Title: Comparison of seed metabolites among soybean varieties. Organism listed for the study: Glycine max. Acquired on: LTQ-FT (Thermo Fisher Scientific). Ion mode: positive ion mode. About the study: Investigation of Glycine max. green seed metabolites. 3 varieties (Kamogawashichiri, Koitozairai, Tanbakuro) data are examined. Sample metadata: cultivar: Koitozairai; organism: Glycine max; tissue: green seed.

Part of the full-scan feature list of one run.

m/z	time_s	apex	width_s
1133.794	2929	1.5e3	46
304.640	2929	1.2e3	113
1132.876	2932	1.2e3	76
1125.513	2932	1.1e3	49
610.299	2932	8.2e2	30
551.352	2934	2.2e3	24
382.029	2934	1.3e3	100
810.459	2934	1.1e3	97
1102.643	2934	1.1e3	39
249.206	2934	1.0e3	22
683.464	2934	9.9e2	40
1133.658	2937	1.1e3	57
236.181	2940	8.5e2	19
723.462	2940	8.2e2	24
607.292	2943	1.8e3	39
609.267	2943	1.6e3	106
608.295	2943	1.6e3	28
1141.618	2943	1.4e3	48
810.963	2943	1.2e3	63
378.051	2943	8.7e2	24
378.039	2945	3.4e3	39
1123.817	2945	1.4e3	122
741.549	2945	1.3e3	22
810.874	2945	1.1e3	59
370.253	2945	8.7e2	24
1140.495	2945	7.7e2	20
541.281	2948	1.7e3	22
1139.525	2948	1.1e3	41
711.460	2948	9.9e2	33
391.284	2951	4.7e3	39
379.038	2951	3.6e3	133
1118.637	2951	1.3e3	41
567.421	2951	9.5e2	16
610.260	2951	8.5e2	109
741.511	2953	1.5e3	60
1134.802	2953	1.2e3	20
469.360	2953	1.0e3	22
779.459	2953	8.3e2	14
1102.607	2957	8.3e2	30
551.854	2959	1.2e3	38
389.259	2959	9.4e2	28
724.501	2962	1.5e3	49
1147.760	2962	1.0e3	17
607.265	2965	1.4e3	33
1132.613	2965	8.4e2	24
280.263	2968	5.2e3	16
1139.698	2968	3.7e3	261
711.519	2968	1.1e3	49
711.533	2968	1.1e3	28
1139.486	2968	1.0e3	30
1123.782	2970	2.1e3	46
1120.756	2970	1.4e3	44
1102.583	2970	1.1e3	84
391.284	2973	4.1e3	65
378.038	2973	3.5e3	65
1123.735	2973	2.9e3	92
378.016	2973	2.7e3	71
376.019	2973	2.2e3	65
378.046	2973	1.2e3	73
732.565	2973	1.1e3	27
379.031	2973	7.8e2	84
968.594	2976	1.8e3	22
1120.696	2976	1.4e3	79
117.589	2976	1.3e3	33
810.895	2976	9.0e2	57
810.461	2976	7.9e2	48
540.613	2978	3.2e3	48
810.941	2978	1.1e3	117
951.566	2978	1.1e3	19
1125.712	2981	1.8e3	13
1101.612	2981	1.6e3	89
610.261	2981	1.2e3	35
609.243	2981	1.1e3	185
389.265	2981	8.6e2	30
609.267	2984	1.7e3	235
1124.822	2984	1.6e3	38
1118.650	2984	1.5e3	30
304.641	2984	1.2e3	57
723.496	2986	3.8e3	238
810.394	2986	1.4e3	19
569.828	2986	1.2e3	216
378.050	2989	1.2e3	21
1134.701	2989	9.3e2	51
1146.755	2992	1.5e3	11
811.920	2994	2.4e3	43
742.529	2994	2.1e3	14
716.542	2994	9.1e2	79
117.590	2994	8.4e2	62
1142.660	2997	2.9e3	156
1139.568	2997	2.7e3	246
1125.602	2997	1.1e3	35
754.539	2997	9.1e2	24
1118.897	2997	8.3e2	41
810.961	2997	7.7e2	49
1140.783	2997	7.3e2	27
833.519	3000	1.3e3	54
518.339	3000	1.3e3	16
1141.747	3000	8.5e2	35
469.354	3003	2.5e3	97
391.293	3003	7.8e2	51
1135.754	3005	1.5e3	32
1139.785	3005	1.1e3	30
756.593	3005	9.0e2	43
378.052	3008	1.2e3	24
188.017	3008	1.1e3	43
1139.478	3008	1.1e3	81
377.033	3008	7.3e2	32
1102.643	3011	1.3e3	51
716.506	3011	1.2e3	24
266.232	3011	9.9e2	16
810.353	3016	1.0e3	19
1133.658	3019	1.3e3	76
1124.785	3019	1.2e3	49
376.019	3021	1.9e3	16
378.016	3024	2.6e3	24
236.185	3024	2.1e3	22
729.527	3024	1.2e3	46
1133.710	3027	2.3e3	260
1101.830	3027	1.4e3	14
188.018	3027	9.0e2	24
309.998	3029	1.2e3	57
377.046	3029	8.2e2	32
778.456	3032	8.6e2	32
709.498	3032	7.6e2	27
1124.710	3035	4.4e3	109
1120.755	3035	2.0e3	27
1123.781	3035	1.8e3	16
1102.614	3035	1.6e3	73
716.454	3035	1.3e3	19
551.854	3035	1.3e3	60
376.053	3035	1.2e3	78
1119.648	3035	1.1e3	38
756.577	3035	8.9e2	54
716.489	3038	1.5e3	111
1132.871	3038	9.9e2	40
617.514	3040	1.3e3	32
717.561	3040	9.5e2	33
1125.747	3040	8.9e2	68
378.016	3043	2.4e3	32
754.539	3043	1.8e3	8
380.023	3043	1.5e3	54
1140.785	3043	1.2e3	24
716.474	3043	1.1e3	35
304.638	3043	1.1e3	84
1141.706	3043	9.2e2	41
569.817	3043	9.2e2	32
1121.731	3043	8.1e2	22
1123.592	3046	2.1e3	16
796.595	3046	1.5e3	27
376.019	3051	2.0e3	16
709.446	3051	9.5e2	59
810.348	3051	9.1e2	35
1135.750	3054	1.2e3	57
1123.787	3054	1.0e3	16
235.186	3054	1.0e3	22
189.015	3054	8.1e2	19
716.542	3057	1.6e3	46
1141.619	3057	1.6e3	46
1101.838	3057	9.4e2	24
540.962	3057	8.6e2	16
569.828	3059	8.9e2	49
376.019	3065	1.9e3	16
1132.831	3065	1.7e3	38
724.501	3065	1.4e3	97
1132.790	3067	2.1e3	67
1101.630	3067	1.8e3	22
569.806	3067	1.2e3	62
1132.568	3067	1.1e3	19
1133.616	3067	1.0e3	27
795.603	3070	9.0e2	30
235.190	3073	8.8e2	35
235.167	3073	8.5e2	38
1132.655	3076	1.5e3	89
718.530	3076	1.2e3	16
756.594	3076	9.7e2	54
236.179	3076	8.9e2	78
756.535	3076	7.5e2	19
616.502	3078	2.7e3	16
1494.611	3078	2.1e3	43
1118.599	3078	1.1e3	260
779.503	3078	1.0e3	14
794.559	3078	9.5e2	40
117.589	3078	9.1e2	84
756.520	3078	8.9e2	35
376.019	3081	2.4e3	43
1133.835	3081	1.5e3	132
1139.614	3084	4.1e3	270
1139.699	3084	3.3e3	51
1101.749	3084	2.9e3	292
1133.792	3084	1.8e3	78
1104.706	3084	1.5e3	179
1102.583	3084	1.4e3	62
376.053	3084	1.1e3	27
756.535	3084	1.1e3	54
1123.709	3086	5.6e3	11
717.527	3086	4.9e3	177
379.038	3086	4.0e3	59
1139.742	3086	3.1e3	286
1101.787	3086	2.4e3	162
1123.593	3086	2.0e3	48
1118.855	3086	1.3e3	108
810.460	3086	1.1e3	43
717.492	3086	9.8e2	43
378.057	3086	8.7e2	32
1118.647	3089	1.7e3	73
794.602	3092	1.1e3	40
559.353	3094	1.5e3	83
1146.756	3094	1.5e3	81
1141.708	3097	1.3e3	67
1124.763	3097	1.2e3	35
376.052	3097	9.1e2	46
1119.581	3097	7.9e2	57
616.477	3100	1.2e3	19
1102.628	3100	1.2e3	32
716.508	3100	1.2e3	32
1139.526	3100	9.6e2	30
1121.731	3102	1.8e3	80
551.351	3102	1.5e3	24
615.473	3102	1.4e3	70
716.454	3102	8.9e2	83
1118.776	3108	3.5e3	171
378.016	3108	2.6e3	48
1101.611	3108	1.9e3	85
810.873	3108	1.5e3	86
304.641	3108	1.0e3	97
779.556	3108	1.0e3	41
610.259	3108	1.0e3	150
379.031	3108	9.3e2	24
777.580	3108	9.3e2	30
956.573	3108	8.7e2	35
117.589	3108	8.3e2	38
777.552	3110	6.1e3	54
1119.696	3110	4.2e3	40
1103.705	3110	3.8e3	418
378.038	3110	3.7e3	27
377.041	3110	2.8e3	76
939.604	3110	1.4e3	41
940.608	3110	1.3e3	22
699.595	3110	1.3e3	41
1118.552	3110	1.3e3	67
626.280	3110	1.2e3	82
378.051	3110	1.2e3	54
1118.632	3113	2.0e3	30
540.614	3113	1.4e3	24
559.343	3113	1.1e3	64
723.462	3113	9.8e2	22
1132.650	3113	9.7e2	22
956.632	3116	4.0e3	41
956.509	3116	8.2e2	27
599.410	3119	5.1e3	30
1101.829	3119	1.1e3	148
956.542	3119	9.8e2	22
188.018	3119	8.4e2	45
625.291	3119	7.9e2	27
778.554	3121	2.9e3	14
1118.641	3121	2.0e3	35
380.023	3121	1.4e3	129
656.525	3121	1.1e3	22
1132.570	3121	8.3e2	30
1118.898	3121	8.1e2	27
1120.696	3124	1.7e3	35
956.653	3124	1.4e3	16
615.513	3124	1.3e3	65
615.449	3124	7.6e2	33
607.264	3127	1.1e3	24
551.853	3129	1.6e3	33
1123.775	3129	1.6e3	14
1101.634	3135	1.8e3	30
569.828	3135	8.7e2	56
378.043	3138	2.0e3	44
377.041	3140	2.7e3	68
551.352	3140	1.1e3	26
703.510	3140	1.0e3	24
378.016	3143	2.9e3	40
540.947	3143	2.3e3	39
1119.556	3143	9.1e2	18
376.059	3143	8.2e2	47
1118.896	3143	8.0e2	21
1119.865	3143	7.5e2	49
583.416	3145	1.8e3	34
1125.627	3145	9.2e2	23
188.014	3145	8.1e2	39
378.011	3145	7.7e2	29
309.998	3148	1.5e3	109
1102.538	3148	1.3e3	67
304.639	3148	1.0e3	49
1119.821	3151	1.7e3	39
1081.614	3151	1.4e3	52
1139.784	3151	1.2e3	55
379.047	3151	9.0e2	34
1119.602	3151	8.3e2	74
729.527	3153	1.4e3	23
117.589	3153	7.5e2	49
376.048	3156	1.8e3	161
1123.708	3158	5.6e3	23
550.839	3158	9.4e2	28
381.036	3161	2.3e3	52
811.920	3161	1.7e3	28
561.820	3161	1.6e3	76
1102.624	3161	1.3e3	39
236.179	3161	8.6e2	81
1123.433	3163	1.0e3	65
378.007	3163	9.6e2	68
716.509	3166	1.3e3	44
1139.484	3166	1.1e3	76
1141.616	3166	8.6e2	23
1141.708	3169	9.2e2	34
378.016	3171	2.8e3	23
1101.633	3171	1.6e3	26
1119.655	3171	1.2e3	60
236.184	3174	3.2e3	36
810.942	3174	1.3e3	47
379.030	3174	8.0e2	31
1124.708	3176	4.8e3	39
1124.821	3176	1.6e3	49
1118.854	3176	1.5e3	39
378.016	3179	2.7e3	16
376.019	3179	2.5e3	63
117.590	3179	1.1e3	13
235.188	3179	9.5e2	63
189.015	3179	8.7e2	34
376.024	3182	2.5e3	337
1125.742	3182	1.3e3	47
1132.798	3182	8.0e2	13
377.041	3184	3.1e3	39
1124.765	3184	2.4e3	130
391.284	3184	2.0e3	62
796.594	3184	1.4e3	29
885.553	3187	9.5e2	32
308.001	3190	1.7e3	146
379.039	3192	4.9e3	98
1132.661	3192	1.0e3	37
757.557	3192	8.4e2	37
117.589	3192	7.7e2	24
1123.735	3195	3.3e3	108
1123.591	3195	2.9e3	110
376.019	3195	2.6e3	32
569.828	3195	1.2e3	71
687.496	3195	8.4e2	16
376.010	3195	8.0e2	34
1120.755	3197	1.6e3	47
810.374	3197	1.4e3	45
1141.747	3197	7.4e2	24
1141.575	3200	8.3e2	24
810.330	3203	7.3e2	42
1133.710	3205	1.0e3	26
235.168	3205	9.9e2	55
810.875	3205	9.8e2	39
1118.647	3208	1.5e3	97
1118.628	3208	1.1e3	18
1123.472	3208	9.9e2	76
665.526	3211	4.1e3	45
378.026	3211	3.7e3	1427
381.036	3211	2.7e3	45
256.263	3211	2.6e3	13
806.384	3213	2.6e3	34
462.395	3213	1.5e3	32
431.352	3216	3.8e3	40
808.380	3216	2.2e3	55
188.017	3216	1.5e3	53
665.496	3216	1.1e3	24
376.053	3216	1.1e3	24
378.038	3219	3.8e3	24
1494.628	3219	1.7e3	129
188.018	3219	1.1e3	132
1139.524	3219	8.2e2	27
378.049	3221	1.1e3	34
304.641	3221	1.1e3	133
1124.868	3221	9.4e2	23
379.032	3221	9.3e2	34
561.789	3221	7.7e2	31
377.023	3221	7.6e2	21
1139.698	3224	3.3e3	162
378.016	3224	2.9e3	40
1118.777	3224	2.3e3	138
1124.787	3224	1.7e3	27
1125.742	3224	1.5e3	99
1125.560	3224	1.2e3	54
1121.736	3224	1.2e3	16
1118.598	3224	1.2e3	19
699.596	3224	1.2e3	53
378.008	3224	1.0e3	24
810.941	3226	1.3e3	51
378.045	3229	1.7e3	59
1123.759	3232	3.6e3	135
1139.781	3232	1.2e3	64
897.628	3234	6.4e3	72
378.016	3234	2.9e3	12
810.461	3234	9.7e2	48
1494.662	3237	1.6e3	78
189.015	3239	1.1e3	53
282.271	3242	1.7e3	22
695.499	3242	1.6e3	27
1141.706	3242	1.3e3	64
561.837	3242	9.4e2	54
236.185	3244	3.1e3	7
1038.484	3244	1.8e3	43
1140.571	3244	1.5e3	72
1040.481	3244	1.4e3	53
810.574	3244	1.4e3	27
